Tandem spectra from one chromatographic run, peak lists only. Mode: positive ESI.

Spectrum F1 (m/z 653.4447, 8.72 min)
Masse 87.051, Int. 3372; Masse 89.066, Int. 5386; Masse 99.084, Int. 3547; Masse 115.080, Int. 2927; Masse 117.097, Int. 9282; Masse 133.090, Int. 5815; Masse 157.127, Int. 2849; Masse 175.138, Int. 10000; Masse 177.116, Int. 6025; Masse 188.109, Int. 3352; Masse 233.180, Int. 3198; Masse 447.294, Int. 4360; Masse 595.407, Int. 3953; Masse 650.435, Int. 2791

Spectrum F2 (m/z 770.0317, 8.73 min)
Masse 103.045, Int. 3318; Masse 117.095, Int. 10000; Masse 157.108, Int. 3247; Masse 157.126, Int. 4055; Masse 175.137, Int. 8359; Masse 186.130, Int. 3127; Masse 233.178, Int. 6729; Masse 389.255, Int. 5293; Masse 447.298, Int. 5342; Masse 535.309, Int. 3643; Masse 593.354, Int. 3818; Masse 651.396, Int. 3438; Masse 709.438, Int. 3262; Masse 767.476, Int. 3865

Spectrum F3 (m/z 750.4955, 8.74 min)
Masse 117.095, Int. 731; Masse 157.125, Int. 278; Masse 175.138, Int. 585; Masse 233.179, Int. 383; Masse 389.254, Int. 368; Masse 433.242, Int. 295; Masse 447.294, Int. 368; Masse 491.282, Int. 378; Masse 607.362, Int. 293; Masse 747.482, Int. 906; Masse 747.819, Int. 1129; Masse 748.157, Int. 914; Masse 748.488, Int. 456; Masse 750.495, Int. 10000

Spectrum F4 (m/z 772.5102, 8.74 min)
Masse 99.086, Int. 274; Masse 103.045, Int. 256; Masse 117.096, Int. 716; Masse 157.108, Int. 345; Masse 157.126, Int. 276; Masse 175.137, Int. 598; Masse 186.128, Int. 333; Masse 233.177, Int. 373; Masse 389.252, Int. 414; Masse 419.222, Int. 284; Masse 447.295, Int. 388; Masse 651.399, Int. 255; Masse 709.433, Int. 319; Masse 772.508, Int. 10000

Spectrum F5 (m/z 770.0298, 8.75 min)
Masse 103.044, Int. 3430; Masse 108.091, Int. 3066; Masse 117.096, Int. 10000; Masse 157.127, Int. 3804; Masse 175.136, Int. 9644; Masse 186.126, Int. 3540; Masse 233.177, Int. 5142; Masse 389.254, Int. 3577; Masse 447.295, Int. 5195; Masse 477.266, Int. 2993; Masse 593.354, Int. 2966; Masse 709.437, Int. 4485; Masse 766.519, Int. 3213; Masse 767.477, Int. 3584

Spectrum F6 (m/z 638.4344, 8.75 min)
Masse 89.066, Int. 3123; Masse 99.086, Int. 5156; Masse 115.079, Int. 4490; Masse 117.096, Int. 10000; Masse 133.090, Int. 5273; Masse 157.126, Int. 3254; Masse 175.137, Int. 6279; Masse 177.115, Int. 4390; Masse 233.180, Int. 3706; Masse 389.249, Int. 5444; Masse 447.294, Int. 7246; Masse 505.331, Int. 3923; Masse 563.375, Int. 3240; Masse 635.411, Int. 4141

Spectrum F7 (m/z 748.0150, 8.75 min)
Masse 99.086, Int. 2756; Masse 117.095, Int. 4307; Masse 157.128, Int. 1805; Masse 175.135, Int. 2986; Masse 233.178, Int. 2217; Masse 389.254, Int. 1741; Masse 447.292, Int. 2070; Masse 491.287, Int. 1586; Masse 549.327, Int. 1708; Masse 723.453, Int. 1761; Masse 744.845, Int. 9062; Masse 745.182, Int. 10000; Masse 745.515, Int. 6675; Masse 745.852, Int. 2749

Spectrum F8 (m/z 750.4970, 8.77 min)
Masse 117.095, Int. 598; Masse 175.137, Int. 623; Masse 389.250, Int. 399; Masse 447.297, Int. 411; Masse 491.284, Int. 363; Masse 505.339, Int. 312; Masse 665.407, Int. 351; Masse 723.444, Int. 338; Masse 747.487, Int. 996; Masse 747.818, Int. 1064; Masse 748.154, Int. 792; Masse 748.486, Int. 399; Masse 748.821, Int. 308; Masse 750.494, Int. 10000

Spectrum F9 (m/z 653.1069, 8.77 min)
Masse 89.064, Int. 2452; Masse 99.086, Int. 2362; Masse 115.079, Int. 2439; Masse 117.096, Int. 10000; Masse 133.091, Int. 5894; Masse 166.094, Int. 2734; Masse 175.137, Int. 5996; Masse 177.116, Int. 3054; Masse 331.211, Int. 2401; Masse 389.252, Int. 2349; Masse 447.293, Int. 5327; Masse 505.331, Int. 4609; Masse 563.382, Int. 2876; Masse 641.372, Int. 3081

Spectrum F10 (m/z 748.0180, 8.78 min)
Masse 99.086, Int. 2067; Masse 117.095, Int. 3574; Masse 157.126, Int. 1499; Masse 175.137, Int. 2423; Masse 186.129, Int. 1470; Masse 233.178, Int. 1831; Masse 375.201, Int. 1470; Masse 491.289, Int. 1953; Masse 665.406, Int. 1378; Masse 744.845, Int. 9141; Masse 745.183, Int. 10000; Masse 745.517, Int. 9307; Masse 745.850, Int. 3625; Masse 746.191, Int. 1407

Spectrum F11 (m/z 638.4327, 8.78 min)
Masse 87.052, Int. 3296; Masse 89.065, Int. 3438; Masse 99.085, Int. 3999; Masse 115.080, Int. 4507; Masse 117.095, Int. 10000; Masse 133.090, Int. 3621; Masse 144.081, Int. 3323; Masse 175.136, Int. 7393; Masse 177.117, Int. 2944; Masse 233.179, Int. 4141; Masse 389.248, Int. 5425; Masse 447.292, Int. 7393; Masse 505.340, Int. 5254; Masse 635.406, Int. 3577

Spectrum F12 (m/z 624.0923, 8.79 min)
Masse 87.049, Int. 1360; Masse 89.067, Int. 1763; Masse 117.095, Int. 3916; Masse 133.090, Int. 2025; Masse 157.125, Int. 1815; Masse 175.136, Int. 2556; Masse 313.201, Int. 1622; Masse 389.253, Int. 2849; Masse 447.293, Int. 2136; Masse 505.338, Int. 2825; Masse 549.348, Int. 1647; Masse 563.384, Int. 1454; Masse 621.419, Int. 1979; Masse 622.028, Int. 10000

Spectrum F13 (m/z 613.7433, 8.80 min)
Masse 115.080, Int. 854; Masse 117.096, Int. 2072; Masse 175.134, Int. 962; Masse 313.200, Int. 1003; Masse 389.251, Int. 1683; Masse 407.191, Int. 1147; Masse 447.294, Int. 1746; Masse 505.307, Int. 867; Masse 563.372, Int. 892; Masse 610.732, Int. 9800; Masse 611.069, Int. 10000; Masse 611.406, Int. 6445; Masse 611.736, Int. 3677; Masse 612.073, Int. 1197

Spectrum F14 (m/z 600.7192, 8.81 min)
Masse 87.049, Int. 569; Masse 103.044, Int. 615; Masse 117.096, Int. 1162; Masse 175.136, Int. 783; Masse 313.202, Int. 770; Masse 363.163, Int. 620; Masse 367.205, Int. 591; Masse 389.254, Int. 1368; Masse 447.295, Int. 1403; Masse 454.267, Int. 706; Masse 483.286, Int. 714; Masse 505.338, Int. 692; Masse 595.337, Int. 606; Masse 600.720, Int. 10000

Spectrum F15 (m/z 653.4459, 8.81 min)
Masse 117.096, Int. 10000; Masse 133.092, Int. 3899; Masse 157.126, Int. 3328; Masse 175.137, Int. 5234; Masse 177.117, Int. 2642; Masse 331.213, Int. 2659; Masse 389.252, Int. 6152; Masse 447.296, Int. 6621; Masse 505.341, Int. 4404; Masse 563.376, Int. 4634; Masse 649.743, Int. 2642; Masse 650.085, Int. 7485; Masse 650.428, Int. 3411; Masse 650.751, Int. 2742

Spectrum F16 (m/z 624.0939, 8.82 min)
Masse 89.065, Int. 2440; Masse 117.097, Int. 6328; Masse 133.090, Int. 2874; Masse 175.136, Int. 3738; Masse 177.116, Int. 2158; Masse 233.178, Int. 2681; Masse 389.253, Int. 4536; Masse 437.239, Int. 2544; Masse 447.293, Int. 5889; Masse 505.334, Int. 3774; Masse 563.378, Int. 2571; Masse 611.362, Int. 2482; Masse 621.424, Int. 3044; Masse 622.029, Int. 10000

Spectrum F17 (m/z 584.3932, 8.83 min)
Masse 87.051, Int. 1663; Masse 117.094, Int. 4092; Masse 175.135, Int. 2659; Masse 319.136, Int. 1858; Masse 331.213, Int. 1774; Masse 377.180, Int. 2054; Masse 389.252, Int. 3394; Masse 447.301, Int. 2737; Masse 505.334, Int. 3147; Masse 581.385, Int. 4399; Masse 581.720, Int. 4937; Masse 582.057, Int. 3130; Masse 582.369, Int. 10000; Masse 582.869, Int. 7793

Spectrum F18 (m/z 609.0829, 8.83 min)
Masse 115.081, Int. 4277; Masse 117.095, Int. 9233; Masse 133.092, Int. 3613; Masse 157.128, Int. 4824; Masse 175.138, Int. 5415; Masse 177.117, Int. 4897; Masse 371.235, Int. 3850; Masse 389.252, Int. 7344; Masse 393.212, Int. 3923; Masse 447.299, Int. 10000; Masse 505.338, Int. 5884; Masse 563.378, Int. 5488; Masse 567.335, Int. 3525; Masse 606.060, Int. 3083

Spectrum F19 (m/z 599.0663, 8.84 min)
Masse 103.043, Int. 935; Masse 117.096, Int. 2512; Masse 133.091, Int. 673; Masse 175.136, Int. 1051; Masse 233.182, Int. 670; Masse 371.243, Int. 905; Masse 389.253, Int. 1125; Masse 447.297, Int. 1459; Masse 505.335, Int. 905; Masse 596.058, Int. 10000; Masse 596.396, Int. 9131; Masse 596.728, Int. 5317; Masse 597.059, Int. 2374; Masse 597.393, Int. 1208

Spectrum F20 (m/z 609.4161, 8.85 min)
Masse 99.085, Int. 3042; Masse 115.081, Int. 4934; Masse 117.096, Int. 10000; Masse 133.089, Int. 6157; Masse 175.135, Int. 5908; Masse 233.178, Int. 4036; Masse 313.200, Int. 4231; Masse 331.213, Int. 4436; Masse 389.252, Int. 8008; Masse 393.211, Int. 5161; Masse 447.293, Int. 7705; Masse 505.337, Int. 5713; Masse 563.377, Int. 6299; Masse 567.336, Int. 4102

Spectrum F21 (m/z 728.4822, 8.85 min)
Masse 117.096, Int. 754; Masse 157.108, Int. 442; Masse 157.126, Int. 297; Masse 175.137, Int. 789; Masse 186.125, Int. 255; Masse 233.177, Int. 407; Masse 389.252, Int. 516; Masse 447.256, Int. 296; Masse 447.297, Int. 458; Masse 505.309, Int. 354; Masse 563.348, Int. 406; Masse 621.383, Int. 362; Masse 679.427, Int. 322; Masse 728.482, Int. 10000

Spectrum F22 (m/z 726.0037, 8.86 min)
Masse 99.084, Int. 4312; Masse 115.080, Int. 4177; Masse 117.061, Int. 4692; Masse 117.096, Int. 9326; Masse 157.126, Int. 3931; Masse 175.136, Int. 10000; Masse 186.128, Int. 4434; Masse 233.177, Int. 5239; Masse 389.221, Int. 4268; Masse 447.256, Int. 3740; Masse 447.295, Int. 3774; Masse 505.325, Int. 3696; Masse 621.383, Int. 3887; Masse 722.490, Int. 5664

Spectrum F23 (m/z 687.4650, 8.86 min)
Masse 87.048, Int. 3540; Masse 89.065, Int. 5444; Masse 99.087, Int. 4016; Masse 115.078, Int. 6064; Masse 117.096, Int. 9189; Masse 133.090, Int. 8462; Masse 157.126, Int. 3364; Masse 175.137, Int. 10000; Masse 389.252, Int. 3110; Masse 462.285, Int. 3142; Masse 609.391, Int. 3096; Masse 629.757, Int. 3872; Masse 639.387, Int. 3254; Masse 684.448, Int. 3127

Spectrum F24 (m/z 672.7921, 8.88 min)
Masse 115.080, Int. 682; Masse 117.095, Int. 1256; Masse 133.090, Int. 742; Masse 175.137, Int. 1351; Masse 177.114, Int. 541; Masse 389.247, Int. 572; Masse 393.209, Int. 629; Masse 447.291, Int. 603; Masse 615.078, Int. 505; Masse 653.407, Int. 518; Masse 669.445, Int. 2220; Masse 669.953, Int. 1416; Masse 670.456, Int. 10000; Masse 670.958, Int. 8701

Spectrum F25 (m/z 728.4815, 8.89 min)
Masse 99.087, Int. 466; Masse 115.080, Int. 584; Masse 117.095, Int. 1111; Masse 175.137, Int. 792; Masse 186.127, Int. 602; Masse 233.176, Int. 460; Masse 331.214, Int. 350; Masse 389.217, Int. 347; Masse 389.254, Int. 597; Masse 447.295, Int. 692; Masse 448.299, Int. 359; Masse 505.340, Int. 342; Masse 621.385, Int. 349; Masse 728.482, Int. 10000

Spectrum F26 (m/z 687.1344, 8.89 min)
Masse 87.049, Int. 4678; Masse 115.081, Int. 4094; Masse 117.095, Int. 10000; Masse 133.090, Int. 7085; Masse 175.136, Int. 7529; Masse 177.115, Int. 3528; Masse 389.252, Int. 4585; Masse 447.290, Int. 5352; Masse 505.326, Int. 2959; Masse 563.388, Int. 3159; Masse 629.420, Int. 4155; Masse 629.755, Int. 2944; Masse 630.084, Int. 3435; Masse 684.446, Int. 4294

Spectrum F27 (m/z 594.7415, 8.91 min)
Masse 117.095, Int. 9258; Masse 133.090, Int. 4250; Masse 157.126, Int. 3457; Masse 175.135, Int. 5093; Masse 331.211, Int. 4114; Masse 349.183, Int. 4268; Masse 389.251, Int. 10000; Masse 407.227, Int. 3643; Masse 447.292, Int. 7368; Masse 505.329, Int. 8145; Masse 523.304, Int. 3557; Masse 563.369, Int. 5229; Masse 581.356, Int. 3186; Masse 592.880, Int. 3237

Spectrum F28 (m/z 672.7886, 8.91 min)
Masse 87.049, Int. 1022; Masse 89.064, Int. 886; Masse 117.096, Int. 2235; Masse 133.088, Int. 1757; Masse 175.136, Int. 1641; Masse 177.116, Int. 864; Masse 389.253, Int. 833; Masse 447.293, Int. 1409; Masse 667.427, Int. 829; Masse 669.444, Int. 2629; Masse 669.953, Int. 1869; Masse 670.458, Int. 10000; Masse 670.701, Int. 896; Masse 670.959, Int. 8262

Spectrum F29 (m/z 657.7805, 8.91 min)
Masse 87.051, Int. 4749; Masse 89.065, Int. 3625; Masse 115.082, Int. 3889; Masse 117.095, Int. 10000; Masse 133.089, Int. 5728; Masse 175.135, Int. 6973; Masse 177.115, Int. 4431; Masse 349.187, Int. 3306; Masse 391.232, Int. 3506; Masse 447.286, Int. 4775; Masse 595.368, Int. 3491; Masse 654.749, Int. 3572; Masse 655.094, Int. 4775; Masse 655.434, Int. 4656

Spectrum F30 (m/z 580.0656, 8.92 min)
Masse 117.095, Int. 9863; Masse 133.091, Int. 3057; Masse 157.124, Int. 2734; Masse 175.137, Int. 3972; Masse 233.180, Int. 3379; Masse 299.144, Int. 4517; Masse 363.195, Int. 3040; Masse 371.243, Int. 4380; Masse 389.249, Int. 8657; Masse 396.243, Int. 2834; Masse 447.292, Int. 10000; Masse 505.333, Int. 5669; Masse 537.322, Int. 2769; Masse 563.379, Int. 3821

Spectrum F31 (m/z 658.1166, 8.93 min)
Masse 87.049, Int. 3162; Masse 89.065, Int. 3918; Masse 99.086, Int. 3623; Masse 115.079, Int. 5479; Masse 117.096, Int. 10000; Masse 133.090, Int. 4380; Masse 144.081, Int. 2844; Masse 175.137, Int. 8066; Masse 177.116, Int. 3105; Masse 255.159, Int. 2832; Masse 389.251, Int. 4490; Masse 447.294, Int. 4028; Masse 563.377, Int. 2986; Masse 655.438, Int. 3909

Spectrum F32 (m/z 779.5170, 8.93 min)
Masse 117.096, Int. 890; Masse 157.107, Int. 325; Masse 157.126, Int. 359; Masse 175.137, Int. 606; Masse 186.128, Int. 395; Masse 233.178, Int. 471; Masse 389.254, Int. 632; Masse 433.245, Int. 307; Masse 447.294, Int. 523; Masse 505.336, Int. 399; Masse 607.367, Int. 291; Masse 665.412, Int. 342; Masse 723.449, Int. 343; Masse 779.517, Int. 10000

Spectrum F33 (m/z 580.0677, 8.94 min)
Masse 99.086, Int. 2671; Masse 115.080, Int. 2866; Masse 117.095, Int. 3481; Masse 133.090, Int. 2140; Masse 175.137, Int. 4768; Masse 299.142, Int. 10000; Masse 389.253, Int. 4014; Masse 421.243, Int. 2307; Masse 447.295, Int. 5552; Masse 454.292, Int. 2307; Masse 483.306, Int. 2489; Masse 505.344, Int. 4602; Masse 537.325, Int. 3035; Masse 563.381, Int. 3286

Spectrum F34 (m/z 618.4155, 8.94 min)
Masse 87.051, Int. 5918; Masse 103.046, Int. 3789; Masse 117.095, Int. 9644; Masse 133.091, Int. 5200; Masse 175.137, Int. 10000; Masse 233.179, Int. 4866; Masse 313.207, Int. 6523; Masse 389.249, Int. 4685; Masse 425.252, Int. 3901; Masse 447.297, Int. 3901; Masse 505.334, Int. 5449; Masse 615.398, Int. 9800; Masse 615.739, Int. 9238; Masse 616.065, Int. 5986

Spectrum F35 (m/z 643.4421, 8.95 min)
Masse 89.066, Int. 5117; Masse 99.085, Int. 4199; Masse 115.080, Int. 4492; Masse 117.096, Int. 10000; Masse 133.090, Int. 9473; Masse 175.136, Int. 6279; Masse 233.179, Int. 2864; Masse 389.248, Int. 3879; Masse 447.297, Int. 4419; Masse 451.219, Int. 2998; Masse 505.336, Int. 4822; Masse 639.392, Int. 2705; Masse 640.079, Int. 3562; Masse 640.418, Int. 5815

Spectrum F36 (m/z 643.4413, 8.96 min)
Masse 89.066, Int. 3691; Masse 99.085, Int. 4988; Masse 115.080, Int. 3337; Masse 117.095, Int. 10000; Masse 133.091, Int. 7397; Masse 157.127, Int. 3391; Masse 175.137, Int. 7041; Masse 233.179, Int. 4163; Masse 389.252, Int. 5640; Masse 447.295, Int. 6323; Masse 505.337, Int. 4778; Masse 563.384, Int. 4175; Masse 640.087, Int. 3376; Masse 640.407, Int. 4397

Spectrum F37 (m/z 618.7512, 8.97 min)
Masse 117.095, Int. 4241; Masse 157.127, Int. 2634; Masse 175.137, Int. 3687; Masse 331.211, Int. 2155; Masse 363.165, Int. 2124; Masse 389.253, Int. 2935; Masse 421.206, Int. 1937; Masse 447.294, Int. 3972; Masse 505.336, Int. 2561; Masse 563.383, Int. 2627; Masse 615.408, Int. 8394; Masse 615.739, Int. 10000; Masse 616.078, Int. 4429; Masse 616.411, Int. 2861

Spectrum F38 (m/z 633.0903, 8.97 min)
Masse 115.080, Int. 637; Masse 117.096, Int. 1562; Masse 175.137, Int. 806; Masse 233.178, Int. 607; Masse 389.254, Int. 1072; Masse 407.189, Int. 590; Masse 447.300, Int. 973; Masse 505.336, Int. 837; Masse 629.734, Int. 674; Masse 630.083, Int. 8354; Masse 630.417, Int. 10000; Masse 630.753, Int. 5767; Masse 631.083, Int. 3005; Masse 631.418, Int. 1038

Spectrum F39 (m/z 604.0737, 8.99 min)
Masse 99.086, Int. 3997; Masse 103.044, Int. 4822; Masse 115.080, Int. 5303; Masse 117.095, Int. 6812; Masse 175.137, Int. 9282; Masse 233.178, Int. 4426; Masse 313.198, Int. 3960; Masse 377.179, Int. 4517; Masse 389.254, Int. 7202; Masse 447.295, Int. 7583; Masse 505.336, Int. 5142; Masse 600.736, Int. 6416; Masse 601.064, Int. 10000; Masse 601.398, Int. 5342

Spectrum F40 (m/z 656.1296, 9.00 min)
Masse 99.086, Int. 1884; Masse 115.081, Int. 2052; Masse 117.096, Int. 5093; Masse 133.090, Int. 2328; Masse 175.137, Int. 3503; Masse 389.255, Int. 3660; Masse 447.295, Int. 4709; Masse 505.336, Int. 3167; Masse 563.375, Int. 1902; Masse 597.346, Int. 1968; Masse 630.083, Int. 2213; Masse 630.418, Int. 2273; Masse 654.093, Int. 5400; Masse 654.426, Int. 10000

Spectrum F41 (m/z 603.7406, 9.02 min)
Masse 103.043, Int. 1234; Masse 117.097, Int. 4312; Masse 157.126, Int. 1157; Masse 175.136, Int. 2233; Masse 313.199, Int. 1351; Masse 389.252, Int. 2856; Masse 447.296, Int. 2937; Masse 505.334, Int. 1968; Masse 551.315, Int. 1387; Masse 563.373, Int. 1493; Masse 600.730, Int. 10000; Masse 601.066, Int. 8691; Masse 601.398, Int. 5317; Masse 601.730, Int. 2744

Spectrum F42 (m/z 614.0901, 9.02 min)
Masse 115.079, Int. 3447; Masse 117.096, Int. 6392; Masse 133.093, Int. 6592; Masse 175.136, Int. 6504; Masse 233.179, Int. 2278; Masse 331.211, Int. 2407; Masse 349.186, Int. 2717; Masse 389.253, Int. 4546; Masse 447.294, Int. 4714; Masse 505.331, Int. 3606; Masse 563.373, Int. 2827; Masse 611.390, Int. 10000; Masse 611.891, Int. 6016; Masse 612.392, Int. 4106

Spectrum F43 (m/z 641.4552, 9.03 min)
Masse 117.095, Int. 3860; Masse 133.090, Int. 2128; Masse 175.137, Int. 3523; Masse 313.201, Int. 2094; Masse 389.250, Int. 3604; Masse 437.240, Int. 1930; Masse 447.296, Int. 4905; Masse 505.334, Int. 4104; Masse 563.377, Int. 2532; Masse 621.413, Int. 1884; Masse 638.381, Int. 2152; Masse 639.052, Int. 2571; Masse 639.411, Int. 10000; Masse 639.749, Int. 9277

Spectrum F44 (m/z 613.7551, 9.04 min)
Masse 87.049, Int. 3845; Masse 117.096, Int. 10000; Masse 133.091, Int. 5576; Masse 157.126, Int. 3652; Masse 175.138, Int. 6958; Masse 285.013, Int. 3545; Masse 349.187, Int. 3501; Masse 355.072, Int. 5669; Masse 389.252, Int. 6519; Masse 447.295, Int. 7646; Masse 505.333, Int. 6475; Masse 563.373, Int. 5293; Masse 611.389, Int. 9238; Masse 611.892, Int. 6250

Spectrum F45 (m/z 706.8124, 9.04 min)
Masse 87.049, Int. 4553; Masse 89.065, Int. 4766; Masse 99.085, Int. 5425; Masse 115.079, Int. 3374; Masse 117.095, Int. 9878; Masse 133.090, Int. 10000; Masse 144.082, Int. 4014; Masse 157.126, Int. 3271; Masse 175.137, Int. 7520; Masse 177.116, Int. 3252; Masse 233.177, Int. 4949; Masse 648.767, Int. 3638; Masse 649.439, Int. 3181; Masse 695.459, Int. 2937

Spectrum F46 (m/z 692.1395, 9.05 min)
Masse 89.066, Int. 3413; Masse 99.086, Int. 4231; Masse 115.079, Int. 3928; Masse 117.095, Int. 10000; Masse 133.090, Int. 7251; Masse 157.126, Int. 2698; Masse 175.138, Int. 6597; Masse 177.115, Int. 4089; Masse 389.247, Int. 3381; Masse 447.294, Int. 4783; Masse 505.333, Int. 3457; Masse 563.377, Int. 2917; Masse 688.782, Int. 3840; Masse 689.121, Int. 2939

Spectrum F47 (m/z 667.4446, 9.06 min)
Masse 87.050, Int. 3826; Masse 89.063, Int. 3560; Masse 99.085, Int. 4111; Masse 117.096, Int. 10000; Masse 133.089, Int. 3889; Masse 157.127, Int. 3135; Masse 175.138, Int. 4819; Masse 177.116, Int. 3418; Masse 389.248, Int. 3071; Masse 505.332, Int. 3450; Masse 664.102, Int. 6313; Masse 664.441, Int. 7778; Masse 664.775, Int. 5103; Masse 665.427, Int. 3496

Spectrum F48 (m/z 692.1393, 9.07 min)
Masse 87.050, Int. 3379; Masse 89.066, Int. 6709; Masse 99.086, Int. 5732; Masse 115.081, Int. 4487; Masse 117.096, Int. 10000; Masse 133.091, Int. 7480; Masse 157.128, Int. 3191; Masse 175.137, Int. 9165; Masse 177.116, Int. 4438; Masse 233.177, Int. 3650; Masse 389.248, Int. 3159; Masse 447.293, Int. 3723; Masse 621.415, Int. 3396; Masse 689.445, Int. 3003

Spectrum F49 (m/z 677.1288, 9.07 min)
Masse 87.049, Int. 2563; Masse 89.065, Int. 4341; Masse 99.084, Int. 4158; Masse 117.095, Int. 10000; Masse 133.091, Int. 4980; Masse 157.127, Int. 3599; Masse 175.138, Int. 5430; Masse 177.114, Int. 3105; Masse 233.176, Int. 2966; Masse 619.414, Int. 2482; Masse 637.413, Int. 2673; Masse 674.106, Int. 4351; Masse 674.445, Int. 4688; Masse 674.778, Int. 2766

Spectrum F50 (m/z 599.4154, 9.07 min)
Masse 117.096, Int. 10000; Masse 133.089, Int. 3645; Masse 157.129, Int. 3110; Masse 175.137, Int. 5449; Masse 233.179, Int. 3271; Masse 313.201, Int. 3445; Masse 389.251, Int. 6631; Masse 425.263, Int. 3718; Masse 447.294, Int. 7427; Masse 454.283, Int. 3071; Masse 505.338, Int. 4155; Masse 537.327, Int. 4216; Masse 563.385, Int. 3794; Masse 596.381, Int. 3135

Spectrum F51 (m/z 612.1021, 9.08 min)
Masse 117.096, Int. 8413; Masse 175.136, Int. 6401; Masse 177.115, Int. 4377; Masse 313.201, Int. 4158; Masse 331.214, Int. 3745; Masse 349.186, Int. 4866; Masse 355.072, Int. 5107; Masse 389.251, Int. 9282; Masse 447.293, Int. 8574; Masse 505.333, Int. 6987; Masse 563.371, Int. 7354; Masse 581.351, Int. 3889; Masse 610.065, Int. 10000; Masse 610.395, Int. 7998

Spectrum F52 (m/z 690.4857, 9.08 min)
Masse 99.085, Int. 7681; Masse 115.081, Int. 4983; Masse 117.096, Int. 9707; Masse 133.090, Int. 10000; Masse 157.126, Int. 3945; Masse 175.137, Int. 8545; Masse 177.118, Int. 3835; Masse 233.177, Int. 4624; Masse 313.201, Int. 3716; Masse 447.290, Int. 4395; Masse 505.333, Int. 3662; Masse 507.314, Int. 3726; Masse 651.429, Int. 3738; Masse 688.440, Int. 4602

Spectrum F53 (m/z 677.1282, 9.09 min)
Masse 99.086, Int. 5103; Masse 115.079, Int. 4541; Masse 117.096, Int. 10000; Masse 133.090, Int. 8877; Masse 157.127, Int. 3235; Masse 175.135, Int. 5039; Masse 177.115, Int. 5195; Masse 233.178, Int. 3005; Masse 447.290, Int. 3530; Masse 505.335, Int. 2942; Masse 535.343, Int. 2913; Masse 674.095, Int. 4587; Masse 674.450, Int. 5166; Masse 674.768, Int. 3208

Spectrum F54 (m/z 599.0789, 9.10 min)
Masse 89.065, Int. 4329; Masse 117.095, Int. 8599; Masse 175.137, Int. 5464; Masse 186.128, Int. 3228; Masse 233.178, Int. 3435; Masse 313.199, Int. 4365; Masse 331.210, Int. 4197; Masse 363.198, Int. 3325; Masse 389.253, Int. 10000; Masse 396.245, Int. 3748; Masse 447.293, Int. 7993; Masse 505.338, Int. 4946; Masse 563.376, Int. 4475; Masse 595.370, Int. 3943

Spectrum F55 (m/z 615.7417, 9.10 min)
Masse 117.095, Int. 1865; Masse 175.136, Int. 1086; Masse 233.181, Int. 620; Masse 313.202, Int. 752; Masse 331.210, Int. 755; Masse 349.186, Int. 614; Masse 371.245, Int. 670; Masse 389.252, Int. 1566; Masse 418.257, Int. 601; Masse 447.290, Int. 2337; Masse 505.329, Int. 1149; Masse 563.367, Int. 887; Masse 581.351, Int. 1124; Masse 615.742, Int. 10000

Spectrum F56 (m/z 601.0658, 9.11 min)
Masse 99.086, Int. 561; Masse 117.096, Int. 1753; Masse 175.137, Int. 968; Masse 305.160, Int. 730; Masse 313.205, Int. 706; Masse 371.247, Int. 565; Masse 389.250, Int. 1296; Masse 396.241, Int. 576; Masse 425.262, Int. 612; Masse 447.291, Int. 1493; Masse 505.336, Int. 1082; Masse 537.326, Int. 551; Masse 563.374, Int. 1019; Masse 601.065, Int. 10000

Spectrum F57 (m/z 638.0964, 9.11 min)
Masse 87.050, Int. 10000; Masse 115.080, Int. 3914; Masse 117.095, Int. 7803; Masse 175.137, Int. 5791; Masse 233.178, Int. 3638; Masse 313.203, Int. 2849; Masse 389.253, Int. 3752; Masse 447.297, Int. 5571; Masse 505.336, Int. 3181; Masse 563.380, Int. 3628; Masse 617.906, Int. 3215; Masse 621.424, Int. 2998; Masse 635.080, Int. 4783; Masse 635.150, Int. 4165

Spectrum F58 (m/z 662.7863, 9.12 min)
Masse 89.066, Int. 4536; Masse 99.085, Int. 4990; Masse 117.095, Int. 10000; Masse 133.091, Int. 6729; Masse 175.136, Int. 9814; Masse 177.115, Int. 5474; Masse 233.178, Int. 5732; Masse 389.260, Int. 3779; Masse 447.289, Int. 6104; Masse 505.328, Int. 4202; Masse 563.382, Int. 4492; Masse 659.435, Int. 5195; Masse 659.768, Int. 4688; Masse 659.941, Int. 3748

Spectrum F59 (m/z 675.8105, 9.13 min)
Masse 87.049, Int. 4163; Masse 89.065, Int. 2832; Masse 99.086, Int. 5044; Masse 117.095, Int. 10000; Masse 133.091, Int. 5259; Masse 175.137, Int. 5210; Masse 177.116, Int. 3267; Masse 233.178, Int. 3750; Masse 389.249, Int. 3901; Masse 447.294, Int. 4109; Masse 505.335, Int. 3647; Masse 621.413, Int. 3196; Masse 673.438, Int. 3308; Masse 674.099, Int. 3379

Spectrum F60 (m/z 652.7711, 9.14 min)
Masse 99.087, Int. 533; Masse 117.095, Int. 1328; Masse 133.089, Int. 698; Masse 175.138, Int. 789; Masse 389.249, Int. 514; Masse 447.288, Int. 899; Masse 505.338, Int. 488; Masse 563.373, Int. 583; Masse 621.410, Int. 524; Masse 649.430, Int. 6929; Masse 649.763, Int. 10000; Masse 650.098, Int. 5894; Masse 650.430, Int. 3003; Masse 650.764, Int. 1190

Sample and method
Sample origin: Mus musculus
MS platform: impact
Infection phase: post
Method: LC-MS C18 positive ESI, maXis Impact
Time: day 49 post-infection
Extract: 50% methanol
Health: Chagas disease (infected)
Latitude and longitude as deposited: 32.84 N, 117.26 W
Material: feces
Treatment: Trypanosoma cruzi infection (CL+Luc)
Keywords: Chagas, fecal, Trypanosoma cruzi
